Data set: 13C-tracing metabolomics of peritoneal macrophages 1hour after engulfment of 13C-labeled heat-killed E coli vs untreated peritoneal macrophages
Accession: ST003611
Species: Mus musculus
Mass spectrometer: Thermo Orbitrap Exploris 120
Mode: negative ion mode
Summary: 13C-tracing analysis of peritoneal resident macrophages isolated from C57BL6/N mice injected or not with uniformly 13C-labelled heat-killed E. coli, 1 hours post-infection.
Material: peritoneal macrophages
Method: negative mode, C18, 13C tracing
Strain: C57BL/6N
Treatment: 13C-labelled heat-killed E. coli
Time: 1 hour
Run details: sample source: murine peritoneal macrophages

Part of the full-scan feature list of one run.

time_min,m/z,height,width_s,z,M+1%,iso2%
0.56,189.861,2.0e5,1,-,-,-
0.56,198.918,1.9e5,3,-,-,-
0.56,390.900,1.7e5,2,-,-,-
0.56,217.072,1.6e5,2,-,-,-
0.56,191.056,1.4e5,2,-,-,-
0.56,178.940,1.3e5,2,-,-,-
0.56,330.871,8.9e4,2,-,-,-
0.56,334.880,8.8e4,2,-,-,-
0.56,201.071,8.7e4,3,-,-,-
0.56,342.000,9.7e5,2,1,6,-
0.56,306.077,9.0e5,1,-,-,-
0.56,288.998,5.8e5,2,-,-,-
0.56,379.972,5.7e5,2,-,-,-
0.56,87.009,5.1e5,1,-,-,-
0.56,243.968,4.4e5,1,-,-,-
0.56,226.012,3.5e5,1,-,-,-
0.56,189.041,3.4e5,2,-,-,-
0.56,477.949,3.3e5,2,-,-,-
0.56,120.032,2.6e5,20,-,-,-
0.56,115.004,1.3e5,2,-,-,-
0.56,300.005,1.3e5,1,-,-,-
0.56,381.969,1.3e5,2,-,-,-
0.56,227.960,8.3e4,1,-,-,-
0.57,216.928,5.0e5,3,-,-,-
0.57,110.976,2.7e5,1,-,-,-
0.57,161.914,2.3e5,1,-,-,-
0.57,303.141,1.8e5,1,-,-,-
0.57,151.874,1.6e5,2,-,-,-
0.57,561.931,1.3e5,2,-,-,-
0.57,211.929,1.2e5,2,-,-,-
0.57,293.992,1.2e5,2,-,-,-
0.57,479.946,8.8e4,2,-,-,-
0.57,165.019,5.8e5,1,-,-,-
0.57,539.949,4.9e5,2,-,-,-
0.57,314.905,4.2e5,3,-,-,-
0.57,103.040,2.7e5,1,-,-,-
0.57,154.869,2.6e5,3,-,-,-
0.57,167.021,2.6e5,1,-,-,-
0.57,441.972,1.3e5,3,-,-,-
0.57,166.018,1.1e5,1,-,-,-
0.57,171.947,1.1e5,2,-,-,-
0.57,321.966,9.2e4,1,-,-,-
0.57,227.202,8.0e4,5,-,-,-
0.58,157.863,2.7e5,2,-,-,-
0.58,412.882,2.2e5,3,-,-,-
0.58,463.954,1.4e5,2,-,-,-
0.58,199.805,9.2e4,3,-,-,-
0.58,336.887,8.2e4,3,-,-,-
0.58,446.820,7.9e4,1,-,-,-
0.58,346.056,7.0e5,2,1,14,-
0.58,444.033,2.1e5,1,-,-,-
0.58,156.866,1.7e5,3,-,-,-
0.58,197.808,1.5e5,3,-,-,-
0.58,195.811,1.3e5,3,-,-,-
0.59,152.887,1.6e5,3,-,-,-
0.59,217.003,4.3e5,4,-,-,-
0.59,296.820,2.2e5,2,1,28,-
0.59,383.966,1.2e5,2,-,-,-
0.59,213.908,8.5e4,3,-,-,-
0.60,150.890,4.1e5,2,-,-,-
0.60,239.017,1.7e5,2,-,-,-
0.60,177.968,1.3e5,3,-,-,-
0.60,104.035,4.4e5,1,-,-,-
0.60,285.989,3.3e5,4,-,-,-
0.60,74.025,3.1e5,2,-,-,-
0.60,131.046,2.8e5,2,-,-,-
0.60,126.905,2.3e5,20,-,-,-
0.60,662.102,1.7e5,1,-,-,-
0.60,197.032,1.2e5,1,-,-,-
0.60,221.984,1.1e5,1,-,-,-
0.60,260.023,9.5e4,1,-,-,-
0.60,243.039,8.1e4,1,-,-,-
0.60,145.062,9.9e5,2,1,6,-
0.60,497.172,5.2e5,1,-,-,-
0.60,357.050,4.1e5,2,-,-,-
0.60,362.106,3.9e5,1,-,-,-
0.60,295.050,3.7e5,1,-,-,-
0.60,191.020,2.7e5,1,-,-,-
0.60,118.051,2.6e5,2,-,-,-
0.60,235.076,2.4e5,1,-,-,-
0.60,238.089,1.9e5,1,-,-,-
0.60,238.091,1.8e5,1,-,-,-
0.60,455.027,1.6e5,1,-,-,-
0.60,130.051,1.6e5,1,-,-,-
0.60,297.047,1.5e5,1,-,-,-
0.60,377.086,1.4e5,2,-,-,-
0.60,117.056,1.4e5,2,-,-,-
0.60,79.957,1.1e5,1,-,-,-
0.61,337.017,4.7e5,1,1,12,-
0.61,83.025,4.7e5,4,-,-,-
0.61,217.048,3.9e5,1,-,-,-
0.61,119.035,3.9e5,1,-,-,-
0.61,161.046,3.8e5,2,-,-,-
0.61,194.906,3.7e5,1,-,-,-
0.61,225.062,3.5e5,2,-,-,-
0.61,88.040,2.9e5,2,-,-,-
0.61,194.049,2.2e5,1,-,-,-
0.61,579.208,2.1e5,1,-,-,-
0.61,174.088,1.7e5,1,-,-,-
0.61,219.045,1.3e5,1,-,-,-
0.61,319.095,1.1e5,1,-,-,-
0.61,477.186,1.1e5,1,-,-,-
0.61,155.002,1.0e5,4,-,-,-
0.61,97.041,9.0e4,4,-,-,-
0.61,277.033,9.8e5,1,1,9,-
0.61,181.072,8.7e5,1,1,7,-
0.61,367.105,8.3e5,1,-,-,-
0.61,216.854,5.4e5,2,-,-,-
0.61,101.024,5.0e5,2,-,-,-
0.61,75.009,2.6e5,2,-,-,-
0.61,143.035,2.3e5,2,-,-,-
0.61,217.854,1.5e5,1,-,-,-
0.61,131.035,1.2e5,2,-,-,-
0.61,149.046,1.1e5,1,-,-,-
0.61,439.086,9.8e4,2,-,-,-
0.61,115.051,8.7e4,3,-,-,-
0.62,235.974,6.2e5,4,1,7,-
0.62,234.976,5.7e5,4,1,6,8
0.62,143.916,2.1e5,4,-,-,-
0.62,174.992,1.3e5,3,-,-,-
0.62,221.958,9.7e4,3,-,-,-
0.62,120.012,9.4e4,1,-,-,-
0.62,114.056,3.4e5,1,-,-,-
0.62,154.062,2.3e5,2,-,-,-
0.63,259.082,8.0e5,1,-,-,-
0.63,129.056,6.9e5,1,-,-,-
0.63,173.046,6.5e5,1,-,-,-
0.63,143.071,6.3e5,1,-,-,-
0.63,116.072,6.1e5,1,-,-,-
0.63,157.051,5.9e5,1,-,-,-
0.63,159.066,4.6e5,1,-,-,-
0.63,127.040,3.9e5,1,-,-,-
0.63,219.087,3.5e5,1,-,-,-
0.63,131.071,2.5e5,1,-,-,-
0.63,189.077,2.4e5,1,-,-,-
0.63,97.066,2.4e5,1,-,-,-
0.63,112.052,2.1e5,1,-,-,-
0.63,87.045,2.1e5,2,-,-,-
0.63,373.150,9.9e5,1,-,-,-
0.63,359.135,9.9e5,1,-,-,-
0.63,303.109,9.6e5,1,-,-,-
0.63,275.114,9.4e5,1,-,-,-
0.63,183.103,9.2e5,1,-,-,-
0.63,201.077,9.2e5,1,-,-,-
0.63,301.166,9.0e5,1,-,-,-
0.63,327.145,8.8e5,1,-,-,-
0.63,371.171,8.8e5,1,-,-,-
0.63,159.103,8.5e5,1,-,-,-
0.63,85.029,8.2e5,1,-,-,-
0.63,180.067,7.7e5,1,-,-,-
0.63,197.082,7.4e5,1,-,-,-
0.63,145.087,7.3e5,1,-,-,-
0.63,239.093,7.2e5,2,-,-,-
0.63,137.036,7.1e5,1,-,-,-
0.63,371.135,6.9e5,2,-,-,-
0.63,241.072,6.8e5,1,-,-,-
0.63,385.150,6.8e5,1,-,-,-
0.63,247.119,6.7e5,1,-,-,-
0.63,347.135,6.4e5,1,-,-,-
0.63,303.145,6.4e5,1,-,-,-
0.63,169.087,6.3e5,1,-,-,-
0.63,231.124,6.0e5,1,-,-,-
0.63,345.119,6.0e5,1,-,-,-
0.63,121.030,6.0e5,1,-,-,-
0.63,173.118,5.9e5,1,-,-,-
0.63,261.098,5.9e5,1,-,-,-
0.63,239.078,5.5e5,2,-,-,-
0.63,289.093,5.5e5,1,-,-,-
0.63,211.098,5.4e5,1,-,-,-
0.63,173.082,5.3e5,1,-,-,-
0.63,183.066,5.2e5,1,-,-,-
0.63,301.093,4.8e5,1,-,-,-
0.63,134.047,4.6e5,1,-,-,-
0.63,153.092,4.5e5,1,-,-,-
0.63,145.051,4.4e5,1,-,-,-
0.63,167.071,4.4e5,1,-,-,-
0.63,225.113,4.3e5,1,-,-,-
0.63,226.996,4.1e5,1,-,-,-
0.63,229.072,4.1e5,1,-,-,-
0.63,199.061,3.9e5,1,-,-,-
0.63,101.061,3.8e5,1,-,-,-
0.63,233.103,3.2e5,1,-,-,-
0.63,369.120,3.2e5,2,-,-,-
0.63,164.072,3.0e5,1,-,-,-
0.63,155.071,2.8e5,1,-,-,-
0.63,115.076,2.7e5,5,-,-,-
0.63,99.045,2.5e5,1,-,-,-
0.63,115.040,2.3e5,2,-,-,-
0.63,127.076,2.2e5,1,-,-,-
0.63,113.061,2.2e5,1,-,-,-
0.63,247.082,2.2e5,1,-,-,-
0.63,155.108,2.1e5,1,-,-,-
0.63,237.077,2.0e5,1,-,-,-
0.63,139.076,1.5e5,1,-,-,-
0.63,181.087,1.4e5,1,-,-,-
0.63,197.118,1.3e5,1,-,-,-
0.64,221.121,1.5e5,1,-,-,-
0.64,136.962,1.4e5,2,-,-,-
0.64,118.952,1.4e5,2,-,-,-
0.64,173.009,9.9e4,2,-,-,-
0.64,178.973,7.2e5,3,-,-,-
0.64,200.955,3.6e5,2,-,-,-
0.64,185.118,3.5e5,4,-,-,-
0.64,157.123,3.2e5,14,-,-,-
0.64,240.947,3.0e5,1,-,-,-
0.64,164.957,2.7e5,4,-,-,-
0.64,328.901,2.0e5,1,-,-,-
0.64,74.962,1.7e5,4,-,-,-
0.64,114.934,1.5e5,3,-,-,-
0.64,71.014,1.4e5,1,-,-,-
0.64,246.960,1.4e5,2,-,-,-
0.64,290.924,1.3e5,4,-,-,-
0.65,116.972,8.8e5,5,-,-,-
0.65,282.958,7.2e5,4,-,-,-
0.65,260.976,3.9e5,3,-,-,-
0.65,268.942,3.5e5,3,-,-,-
0.65,350.945,2.1e5,3,-,-,-
0.65,306.919,1.5e5,5,-,-,-
0.65,432.948,1.3e5,1,-,-,-
0.65,71.011,8.4e5,6,-,-,-
0.65,432.931,4.2e5,3,-,-,-
0.65,350.927,4.1e5,4,-,-,-
0.65,118.970,3.3e5,4,-,-,-
0.65,221.002,3.1e5,3,-,-,-
0.65,408.884,3.0e5,5,-,-,-
0.65,102.957,2.5e5,3,-,-,-
0.65,372.927,1.8e5,3,-,-,-
0.65,620.812,1.6e5,3,-,-,-
0.65,494.886,1.4e5,4,-,-,-
0.65,562.856,1.3e5,3,-,-,-
0.65,728.796,1.1e5,2,-,-,-
0.65,646.794,1.0e5,1,-,-,-
0.65,378.922,8.3e5,6,-,-,-
0.65,159.939,7.2e5,2,-,-,-
0.65,408.969,6.7e5,3,-,-,-
0.65,734.792,5.9e5,4,1,26,-
0.65,132.923,4.3e5,2,-,-,-
0.65,101.934,4.0e5,2,-,-,-
0.65,816.795,3.1e5,3,-,-,-
0.65,531.888,2.9e5,3,1,40,-
0.65,131.944,2.7e5,2,-,-,-
0.65,284.956,2.2e5,3,-,-,-
0.65,437.904,2.1e5,3,-,-,-
0.65,490.936,2.1e5,3,-,-,-
0.65,532.947,2.0e5,3,-,-,-
0.65,574.908,1.6e5,3,-,-,-
0.65,490.887,1.6e5,4,-,-,-
0.65,475.945,1.5e5,4,-,-,-
0.65,864.717,1.5e5,4,-,-,-
0.65,572.976,1.4e5,2,-,-,-
0.65,538.895,1.4e5,3,-,-,-
0.65,442.877,1.4e5,1,-,-,-
0.65,206.986,1.3e5,2,-,-,-
0.66,326.966,9.4e5,3,-,-,-
0.66,338.930,9.3e5,6,-,-,-
0.66,385.008,6.6e5,2,-,-,-
0.66,710.831,5.1e5,4,-,-,-
0.66,247.985,4.7e5,5,-,-,-
0.66,312.951,4.4e5,3,-,-,-
0.66,218.950,4.2e5,6,-,-,-
0.66,752.841,3.7e5,3,-,-,-
0.66,550.859,3.7e5,5,-,-,-
0.66,276.992,3.5e5,3,-,-,-
0.66,161.936,3.2e5,2,-,-,-
0.66,792.834,3.1e5,3,-,-,-
0.66,590.852,2.7e5,3,-,-,-
0.66,152.978,2.5e5,6,-,-,-
0.66,553.901,2.4e5,2,-,-,-
0.66,512.900,2.3e5,3,-,-,-
0.66,418.915,2.3e5,3,-,-,-
0.66,570.923,2.3e5,2,-,-,-
0.66,492.905,2.2e5,4,-,-,-
0.66,730.896,2.1e5,2,-,-,-
0.66,115.921,2.1e5,2,-,-,-
0.66,234.981,2.0e5,3,-,-,-
0.66,467.011,1.9e5,2,-,-,-
0.66,468.946,1.9e5,2,-,-,-
0.66,471.898,1.7e5,2,-,-,-
0.66,596.937,1.7e5,2,-,-,-
0.66,194.989,1.7e5,3,-,-,-
0.66,543.869,1.6e5,3,-,-,-
0.66,668.821,1.6e5,1,-,-,-
0.66,158.941,1.6e5,2,-,-,-
0.66,548.929,1.5e5,2,-,-,-
0.66,593.895,1.5e5,2,-,-,-
0.66,548.978,1.4e5,2,-,-,-
0.66,574.820,1.3e5,5,-,-,-
0.66,614.812,1.2e5,3,-,-,-
0.66,508.938,1.1e5,2,-,-,-
0.66,556.944,9.5e5,3,1,12,-
0.66,598.955,7.9e5,2,-,-,-
0.66,142.996,7.1e5,4,-,-,-
0.66,580.906,6.4e5,4,1,17,-
0.66,469.029,6.3e5,2,-,-,-
0.66,509.022,5.9e5,2,-,-,-
0.66,622.916,5.5e5,3,-,-,-
0.66,662.908,5.5e5,2,-,-,-
0.66,686.870,5.4e5,3,-,-,-
0.66,614.986,5.3e5,2,-,-,-
0.66,490.973,4.8e5,2,-,-,-
0.66,316.984,4.8e5,3,-,-,-
0.66,608.901,4.7e5,3,-,-,-
0.66,382.956,4.7e5,3,-,-,-
0.66,288.989,4.6e5,3,-,-,-
0.66,422.949,4.6e5,3,-,-,-
0.66,455.014,4.6e5,2,-,-,-
0.66,300.953,4.5e5,4,-,-,-
0.66,464.959,4.3e5,2,-,-,-
0.66,566.890,4.2e5,3,-,-,-
0.66,495.006,4.2e5,2,-,-,-
0.66,157.012,4.1e5,2,-,-,-
0.66,728.880,4.0e5,2,-,-,-
0.66,484.887,3.9e5,5,-,-,-
0.66,370.992,3.6e5,2,-,-,-
0.66,500.919,3.5e5,3,-,-,-
0.66,426.961,3.4e5,3,-,-,-
0.66,364.961,3.3e5,4,-,-,-
0.66,394.954,3.2e5,3,-,-,-
0.66,514.933,3.1e5,3,-,-,-
0.66,504.952,3.0e5,3,-,-,-
0.66,476.957,3.0e5,2,-,-,-
0.66,648.893,2.9e5,2,-,-,-
0.66,565.881,2.9e5,2,-,-,-
0.66,704.919,2.9e5,2,-,-,-
0.66,358.995,2.8e5,2,-,-,-
0.66,406.917,2.8e5,5,-,-,-
0.66,714.865,2.7e5,2,-,-,-
0.66,582.922,2.5e5,2,-,-,-
0.66,94.981,2.5e5,3,-,-,-
0.66,398.988,2.4e5,2,-,-,-
0.66,690.903,2.3e5,2,-,-,-
0.66,446.964,2.3e5,3,-,-,-
0.66,546.962,2.3e5,2,-,-,-
0.66,533.905,2.3e5,2,-,-,-
0.66,507.927,2.2e5,2,-,-,-
0.66,754.857,2.2e5,2,-,-,-
0.66,810.884,2.1e5,1,-,-,-
0.66,508.965,1.9e5,2,-,-,-
0.66,551.032,1.9e5,2,-,-,-
0.66,594.903,1.9e5,2,-,-,-
0.66,826.914,1.8e5,1,-,-,-
0.66,153.015,1.8e5,4,-,-,-
0.66,480.923,1.7e5,2,-,-,-
0.66,606.883,1.7e5,2,-,-,-
0.66,408.933,1.7e5,3,-,-,-
0.66,233.969,1.7e5,3,-,-,-
0.66,778.818,1.6e5,3,-,-,-
0.66,720.951,1.6e5,2,-,-,-
0.66,906.728,1.6e5,4,-,-,-
0.66,786.922,1.6e5,1,-,-,-
0.66,642.981,1.5e5,1,-,-,-
0.66,656.997,1.5e5,2,-,-,-
0.66,812.899,1.5e5,1,-,-,-
0.66,762.787,1.5e5,3,-,-,-
0.66,213.086,1.4e5,2,-,-,-
0.66,518.931,1.4e5,2,-,-,-
0.66,488.938,1.4e5,2,-,-,-
0.66,512.882,1.4e5,5,-,-,-
0.66,634.877,1.3e5,1,-,-,-
0.66,868.751,1.3e5,2,-,-,-
0.66,601.911,1.3e5,2,-,-,-
0.66,124.002,1.2e5,3,-,-,-
0.66,529.940,1.2e5,2,-,-,-
0.66,421.937,1.1e5,2,-,-,-
0.66,523.872,1.0e5,4,-,-,-
0.67,574.994,9.3e5,2,1,16,-
0.67,502.936,9.0e5,3,1,10,-
0.67,560.978,7.3e5,2,-,-,-
0.67,646.877,6.7e5,3,1,23,-
0.67,584.939,5.7e5,2,-,-,-
0.67,638.947,5.6e5,2,-,-,-
0.67,230.947,4.2e5,6,-,-,-
0.67,600.971,3.8e5,2,-,-,-
0.67,632.862,3.4e5,3,-,-,-
0.67,624.932,3.3e5,2,-,-,-
0.67,115.001,2.9e5,3,-,-,-
0.67,744.912,2.9e5,2,-,-,-
0.67,680.958,2.8e5,2,-,-,-
0.67,545.886,2.7e5,2,1,38,-
0.67,360.990,2.5e5,2,-,-,-
0.67,584.870,2.4e5,2,-,-,-
0.67,666.942,2.3e5,2,-,-,-
0.67,459.915,1.9e5,4,-,-,-
0.67,613.891,1.9e5,2,-,-,-
0.67,528.913,1.9e5,3,-,-,-
0.67,466.926,1.9e5,4,-,-,-
0.67,452.938,1.9e5,4,-,-,-
0.67,572.918,1.9e5,3,-,-,-
0.67,614.929,1.8e5,2,-,-,-
0.67,466.975,1.7e5,3,-,-,-
0.67,594.885,1.7e5,1,-,-,-
0.67,834.844,1.6e5,2,-,-,-
0.67,738.826,1.5e5,2,-,-,-
0.67,128.981,1.5e5,5,-,-,-
0.67,451.902,1.4e5,2,-,-,-
0.67,850.876,1.4e5,2,-,-,-
0.67,510.883,1.4e5,2,-,-,-
0.67,218.986,1.4e5,5,-,-,-
0.67,586.955,1.4e5,2,-,-,-
0.67,644.859,1.3e5,2,-,-,-
